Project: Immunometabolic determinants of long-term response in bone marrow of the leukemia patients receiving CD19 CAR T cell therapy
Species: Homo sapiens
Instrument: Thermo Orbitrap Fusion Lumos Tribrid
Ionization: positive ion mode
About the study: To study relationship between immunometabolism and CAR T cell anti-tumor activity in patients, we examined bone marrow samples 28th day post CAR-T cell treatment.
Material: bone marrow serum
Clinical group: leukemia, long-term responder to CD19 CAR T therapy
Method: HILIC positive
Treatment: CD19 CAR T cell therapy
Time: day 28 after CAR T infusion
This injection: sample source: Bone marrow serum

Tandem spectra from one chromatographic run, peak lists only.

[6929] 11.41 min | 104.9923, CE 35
99.9261 : 26, 95.0487 : 100, 80.1031 : 26, 77.0384 : 58, 60.0805 : 61, 58.0649 : 34, 51.0228 : 51, 44.0493 : 33

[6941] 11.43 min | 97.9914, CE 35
70.0649 : 38, 59.8975 : 32, 56.9646 : 82, 56.0493 : 100, 43.0178 : 35, 42.0337 : 54

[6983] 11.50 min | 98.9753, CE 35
71.0601 : 89, 62.0140 : 50, 58.0649 : 60, 56.9646 : 100, 55.0540 : 56, 49.0052 : 57, 43.0178 : 89, 42.0337 : 58

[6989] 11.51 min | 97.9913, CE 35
86.0188 : 31, 82.0519 : 36, 70.0648 : 86, 58.9006 : 34, 56.9644 : 100, 56.0492 : 67, 42.0337 : 74, 41.0384 : 48

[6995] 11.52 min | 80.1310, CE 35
62.0884 : 100, 60.0743 : 38, 53.0383 : 11, 51.0014 : 9, 48.0744 : 13, 44.0462 : 40, 42.0417 : 14

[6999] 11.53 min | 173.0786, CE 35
173.0779 : 100, 166.9838 : 9, 135.9591 : 10, 131.9292 : 10, 113.8399 : 8, 90.9030 : 19, 86.0960 : 10, 72.9368 : 8, 63.9599 : 8, 62.0819 : 7, 57.0698 : 9, 55.0540 : 8, 48.9003 : 10, 43.0177 : 9, 42.9906 : 8

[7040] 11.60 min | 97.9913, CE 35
72.9609 : 27, 70.0649 : 47, 56.9645 : 100, 56.0493 : 45, 43.0177 : 33, 42.0336 : 59, 41.0385 : 32

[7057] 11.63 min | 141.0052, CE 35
94.9386 : 62, 70.0740 : 58, 56.9647 : 80, 55.0135 : 66, 43.0176 : 96, 42.0336 : 100

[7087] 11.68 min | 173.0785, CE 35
173.0780 : 100, 131.0856 : 14, 90.9031 : 21, 86.0962 : 11, 84.8807 : 9, 67.0539 : 22, 43.0177 : 11

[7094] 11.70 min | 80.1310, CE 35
67.0192 : 9, 62.0884 : 100, 60.0743 : 34, 44.0463 : 21, 42.0510 : 8

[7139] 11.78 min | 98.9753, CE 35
82.0648 : 43, 68.9309 : 30, 54.0336 : 27, 43.0177 : 100, 42.0337 : 48, 41.0384 : 29

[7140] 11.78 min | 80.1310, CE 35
62.0884 : 100, 60.0743 : 30, 58.0478 : 7, 49.0064 : 7, 45.9254 : 8, 44.0462 : 39, 42.0416 : 11

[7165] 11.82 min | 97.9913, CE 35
70.0649 : 66, 66.0868 : 35, 56.9646 : 65, 56.0493 : 100, 55.0541 : 35, 42.0337 : 77, 41.0385 : 45

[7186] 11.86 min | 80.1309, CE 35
62.0884 : 100, 60.9806 : 10, 60.0759 : 10, 60.0743 : 31, 44.0462 : 50

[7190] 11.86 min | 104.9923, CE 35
95.0489 : 100, 60.0806 : 57, 58.0650 : 66, 45.0333 : 43, 44.0494 : 42

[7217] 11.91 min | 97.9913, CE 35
81.0445 : 47, 78.0129 : 38, 70.0649 : 58, 62.0100 : 32, 56.0493 : 100, 49.0305 : 36

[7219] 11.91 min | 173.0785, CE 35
173.0780 : 100, 117.9281 : 12, 97.0469 : 15, 90.9030 : 39, 86.0961 : 16, 67.0540 : 20, 43.0177 : 18

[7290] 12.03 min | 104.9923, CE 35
95.0487 : 82, 92.9687 : 29, 77.0382 : 44, 60.0806 : 100, 58.0650 : 45, 56.9738 : 28, 48.9094 : 31, 45.0334 : 36, 44.0493 : 71

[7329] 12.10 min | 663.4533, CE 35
663.4526 : 23, 607.3900 : 37, 551.3277 : 34, 495.2650 : 100, 439.2025 : 76, 383.1400 : 85, 327.0776 : 66, 251.0462 : 6, 147.1165 : 4

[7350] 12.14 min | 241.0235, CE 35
177.0058 : 3, 158.0120 : 6, 146.8271 : 3, 140.0015 : 12, 134.9960 : 9, 120.0107 : 4, 116.9855 : 41, 98.9750 : 100, 73.0282 : 4, 62.9814 : 6, 56.9646 : 5, 45.0333 : 4

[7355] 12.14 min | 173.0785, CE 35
173.0779 : 100, 148.8484 : 26, 136.8439 : 23, 121.0179 : 22, 90.9030 : 39, 86.0963 : 23, 56.9087 : 21, 53.9834 : 20, 53.0686 : 23, 43.0177 : 29

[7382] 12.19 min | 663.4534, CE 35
663.4533 : 19, 607.3911 : 28, 551.3281 : 29, 495.2657 : 100, 439.2029 : 70, 383.1403 : 70, 327.0779 : 54, 251.0462 : 5

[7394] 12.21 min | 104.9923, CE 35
95.0490 : 77, 77.0382 : 51, 60.0806 : 100, 58.0649 : 87, 45.0334 : 66

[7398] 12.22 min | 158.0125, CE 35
95.0852 : 24, 59.9045 : 14, 58.0649 : 100, 41.0383 : 15

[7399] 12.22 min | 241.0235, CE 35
140.0014 : 6, 134.9993 : 9, 120.0111 : 5, 116.9855 : 28, 98.9750 : 100, 74.0234 : 6, 62.9816 : 5, 56.9646 : 6, 45.0334 : 4

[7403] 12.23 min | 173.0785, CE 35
173.0781 : 100, 90.9029 : 36, 86.0960 : 31, 82.9204 : 18, 43.9430 : 21

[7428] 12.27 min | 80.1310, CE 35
67.0215 : 7, 62.0884 : 100, 61.0916 : 9, 60.0744 : 20, 44.0462 : 22, 42.0416 : 7

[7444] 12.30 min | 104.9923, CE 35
95.0487 : 62, 60.0805 : 100, 58.0649 : 77, 46.8989 : 29, 45.0333 : 38, 45.0305 : 29, 43.9274 : 33

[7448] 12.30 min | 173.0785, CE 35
173.0780 : 100, 131.0855 : 25, 91.0538 : 21, 90.9030 : 36, 86.0961 : 24, 57.0698 : 20, 42.9384 : 19

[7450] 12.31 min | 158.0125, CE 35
95.0851 : 37, 89.8867 : 20, 58.0648 : 100, 49.0385 : 16

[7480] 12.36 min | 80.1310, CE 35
62.0884 : 100, 60.0743 : 28, 55.9121 : 10, 44.0462 : 33

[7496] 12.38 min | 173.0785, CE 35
173.0780 : 100, 133.1626 : 27, 131.0852 : 48, 86.0960 : 39, 74.9600 : 23, 67.0538 : 33, 56.9814 : 23, 40.9469 : 22

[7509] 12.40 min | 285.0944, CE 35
285.0934 : 90, 268.0909 : 59, 260.9784 : 45, 257.0630 : 50, 253.0678 : 100, 237.7809 : 41, 175.8241 : 47, 175.8104 : 42, 115.8755 : 46, 96.0027 : 39

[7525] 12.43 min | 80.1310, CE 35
62.0884 : 100, 60.0744 : 26, 44.0462 : 25, 42.0416 : 13

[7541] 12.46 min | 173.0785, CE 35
173.0780 : 100, 131.0852 : 41, 96.9886 : 37, 90.9028 : 67, 86.0959 : 36, 67.0539 : 37, 44.0058 : 31

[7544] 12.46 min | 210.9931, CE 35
127.8897 : 67, 125.9561 : 76, 114.1502 : 65, 112.0425 : 61, 84.9945 : 64, 79.0540 : 67, 67.0540 : 100, 55.0539 : 78, 47.0606 : 70, 46.9222 : 58, 43.0177 : 96

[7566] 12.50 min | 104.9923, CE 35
95.0486 : 50, 77.0383 : 52, 71.0782 : 30, 60.0805 : 100, 58.0649 : 43, 45.0333 : 54, 44.0493 : 54

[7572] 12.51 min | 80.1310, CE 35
62.0884 : 100, 60.0743 : 32, 56.9927 : 9, 44.0462 : 33

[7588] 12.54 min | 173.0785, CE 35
173.0783 : 100, 159.9593 : 30, 137.8861 : 30, 131.0853 : 45, 98.9828 : 32, 91.0541 : 46, 90.9029 : 31, 86.0963 : 51, 55.0540 : 30, 48.0711 : 30, 46.9117 : 29

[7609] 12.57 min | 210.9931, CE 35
170.0950 : 89, 120.1325 : 73, 95.0856 : 100, 81.0695 : 95, 67.0539 : 86, 49.0424 : 72

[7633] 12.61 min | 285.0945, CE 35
285.0936 : 100, 268.0911 : 79, 253.0677 : 56, 242.9303 : 29, 140.8274 : 24, 129.8823 : 24, 89.9406 : 23

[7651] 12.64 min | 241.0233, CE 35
209.0405 : 8, 145.9614 : 8, 134.9996 : 16, 116.9853 : 22, 98.9750 : 100, 74.0234 : 14, 74.0057 : 10, 64.9772 : 10, 62.9814 : 11, 57.0520 : 8

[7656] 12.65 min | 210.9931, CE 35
146.0094 : 70, 121.0337 : 73, 109.9034 : 82, 95.0852 : 100, 81.0696 : 89, 62.9690 : 75, 45.0279 : 65

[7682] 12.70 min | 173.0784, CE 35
173.0778 : 100, 163.8492 : 41, 135.8723 : 42, 93.0208 : 38, 91.0537 : 42, 86.0961 : 66, 74.0720 : 39, 56.9646 : 37

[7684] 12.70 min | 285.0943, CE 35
285.0934 : 100, 268.0907 : 83, 253.0681 : 55, 229.0308 : 46, 166.8346 : 35, 73.0773 : 41, 51.0026 : 43

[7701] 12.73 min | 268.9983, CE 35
241.0676 : 39, 213.0363 : 29, 209.1118 : 11, 160.9716 : 10, 104.9919 : 100, 94.0875 : 11, 73.0278 : 12, 62.9647 : 12, 48.9411 : 10

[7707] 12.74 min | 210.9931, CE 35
179.0984 : 73, 95.0852 : 100, 81.0696 : 84, 67.0539 : 69

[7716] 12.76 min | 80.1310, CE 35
70.9166 : 11, 62.0884 : 100, 62.0035 : 10, 60.0743 : 34, 48.9735 : 12, 44.0462 : 34, 42.0417 : 14

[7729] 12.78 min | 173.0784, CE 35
173.0781 : 77, 131.0852 : 49, 86.0961 : 100, 84.0887 : 39, 78.0447 : 47, 69.9552 : 40, 67.0540 : 50, 59.8889 : 41, 48.0575 : 39, 46.9100 : 37

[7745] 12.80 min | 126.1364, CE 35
90.9090 : 28, 69.0446 : 27, 69.0332 : 81, 62.0885 : 100, 61.0917 : 36, 58.0729 : 36, 44.0334 : 27, 41.0385 : 43

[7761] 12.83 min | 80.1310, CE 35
69.9355 : 10, 62.0884 : 100, 60.0743 : 26, 57.9015 : 9, 56.9742 : 9, 44.0462 : 32, 42.0417 : 15
